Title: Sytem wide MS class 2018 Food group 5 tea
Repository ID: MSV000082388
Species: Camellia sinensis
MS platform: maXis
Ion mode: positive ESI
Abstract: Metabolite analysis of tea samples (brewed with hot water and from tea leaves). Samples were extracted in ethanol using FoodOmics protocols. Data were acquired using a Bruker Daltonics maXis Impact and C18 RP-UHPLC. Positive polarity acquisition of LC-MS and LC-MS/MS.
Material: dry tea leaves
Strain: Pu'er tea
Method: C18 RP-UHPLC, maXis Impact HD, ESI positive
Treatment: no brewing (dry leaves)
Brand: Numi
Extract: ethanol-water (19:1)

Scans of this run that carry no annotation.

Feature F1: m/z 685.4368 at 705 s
strong (>30%): 685.4366

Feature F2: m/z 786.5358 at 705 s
strong (>30%): 124.0867
medium (5-30%): 125.0826 123.0913
weak (<5%): 663.4667 607.3896 551.3169 295.8945 127.0837 126.0822 122.0970

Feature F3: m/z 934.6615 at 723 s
strong (>30%): 867.6721 866.6693
medium (5-30%): 868.6752 559.5159 226.9485
weak (<5%): 888.6414 869.6819 158.9625

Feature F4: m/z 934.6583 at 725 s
strong (>30%): 867.6721 866.6704
medium (5-30%): 869.6805 868.6777
weak (<5%): 931.6791 889.6624 888.6458 863.4949 559.5178

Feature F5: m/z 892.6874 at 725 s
strong (>30%): 892.6896
medium (5-30%): 889.5842
weak (<5%): 890.5797 889.5135 611.2867

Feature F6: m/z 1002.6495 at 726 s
strong (>30%): 867.6757 866.6700
medium (5-30%): 868.6713
weak (<5%): 869.6699

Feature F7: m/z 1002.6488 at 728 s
strong (>30%): 867.6768 866.6720
medium (5-30%): 868.6767
weak (<5%): 869.6837 867.7809

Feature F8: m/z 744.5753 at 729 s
strong (>30%): 677.5917 676.5862
medium (5-30%): 742.4995 678.5897 220.9518

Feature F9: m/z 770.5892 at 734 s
strong (>30%): 703.6039 702.6020
medium (5-30%): 724.5868 704.6091
weak (<5%): 725.5918 705.6163 295.8937

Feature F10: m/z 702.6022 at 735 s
strong (>30%): 702.6013
weak (<5%): 427.4080

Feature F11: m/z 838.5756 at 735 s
strong (>30%): 703.6058 702.6029
medium (5-30%): 704.6094
weak (<5%): 835.6508 834.6572 676.5823 664.6339 280.2713

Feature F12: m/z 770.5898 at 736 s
strong (>30%): 703.6062 702.6027
medium (5-30%): 704.6069
weak (<5%): 725.5872 724.5900 705.6102 317.8790

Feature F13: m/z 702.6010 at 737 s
strong (>30%): 702.6024
weak (<5%): 317.8825

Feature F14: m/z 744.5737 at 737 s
strong (>30%): 677.5900 676.5856
medium (5-30%): 678.5919
weak (<5%): 742.4964 725.1415 699.5747 698.5732 679.5894 315.1906

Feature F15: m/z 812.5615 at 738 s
strong (>30%): 677.5894 676.5873
medium (5-30%): 678.5843
weak (<5%): 679.5939

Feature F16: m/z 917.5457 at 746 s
strong (>30%): 848.6652 640.2521 639.2446
medium (5-30%): 917.5493 900.5344 899.5378 849.6562 621.2335 552.2382 517.2278

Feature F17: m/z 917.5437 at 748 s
strong (>30%): 849.6622 848.6605 640.2535 639.2471
medium (5-30%): 900.5334 899.5345 850.6702 621.2357 579.2233 552.2360

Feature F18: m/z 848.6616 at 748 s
strong (>30%): 848.6609
weak (<5%): 665.6287 262.2476

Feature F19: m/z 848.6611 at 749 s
strong (>30%): 848.6588
weak (<5%): 664.6373 317.8807 280.2625 262.2526 220.9487

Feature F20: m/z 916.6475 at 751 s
strong (>30%): 849.6653 848.6614
medium (5-30%): 870.6514 851.6796 850.6680 639.2401
weak (<5%): 912.6904 899.5423 552.2354 541.9317

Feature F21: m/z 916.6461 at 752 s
strong (>30%): 849.6635 848.6569
medium (5-30%): 913.6847 870.6385 850.6660
weak (<5%): 851.6835 851.6432

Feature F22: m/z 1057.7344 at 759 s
strong (>30%): 1057.7333
medium (5-30%): 779.5098
weak (<5%): 780.4906

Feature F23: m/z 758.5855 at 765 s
strong (>30%): 691.6032 690.6010
medium (5-30%): 692.6114 450.8530 447.8551 317.8774 295.9021

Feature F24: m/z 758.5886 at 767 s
strong (>30%): 691.6068 690.6022
medium (5-30%): 712.5837 692.6065
weak (<5%): 90.9771

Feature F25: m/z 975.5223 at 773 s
strong (>30%): 908.5386 907.5384 630.2443 629.2382 554.2267 553.2227
medium (5-30%): 929.5137 909.5374 598.2139 575.2104

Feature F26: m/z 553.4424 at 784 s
strong (>30%): 551.6318 550.6312
medium (5-30%): 133.1001
weak (<5%): 551.3483 216.9209 185.1284 177.1672 121.0977 119.0852 80.9512

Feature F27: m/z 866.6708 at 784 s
strong (>30%): 866.6691
medium (5-30%): 864.6571 864.4995 863.6857 863.4998 862.6776 226.9509
weak (<5%): 641.5145 583.2559 270.9823

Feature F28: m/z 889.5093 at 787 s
strong (>30%): 889.5070
medium (5-30%): 887.5034 611.2762 609.2687 608.2676 607.2518 606.2474 226.9515
weak (<5%): 887.6727 605.2381

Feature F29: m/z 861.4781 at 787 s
strong (>30%): 861.4763
medium (5-30%): 678.6449 607.2449 605.2402 584.2462 583.2561
weak (<5%): 679.6545 641.5023 301.2147 280.2635

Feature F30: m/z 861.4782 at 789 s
strong (>30%): 861.4769
medium (5-30%): 605.2374 583.2513
weak (<5%): 641.5099 639.4941 609.2661 607.2502 606.2445 585.2566 584.2559
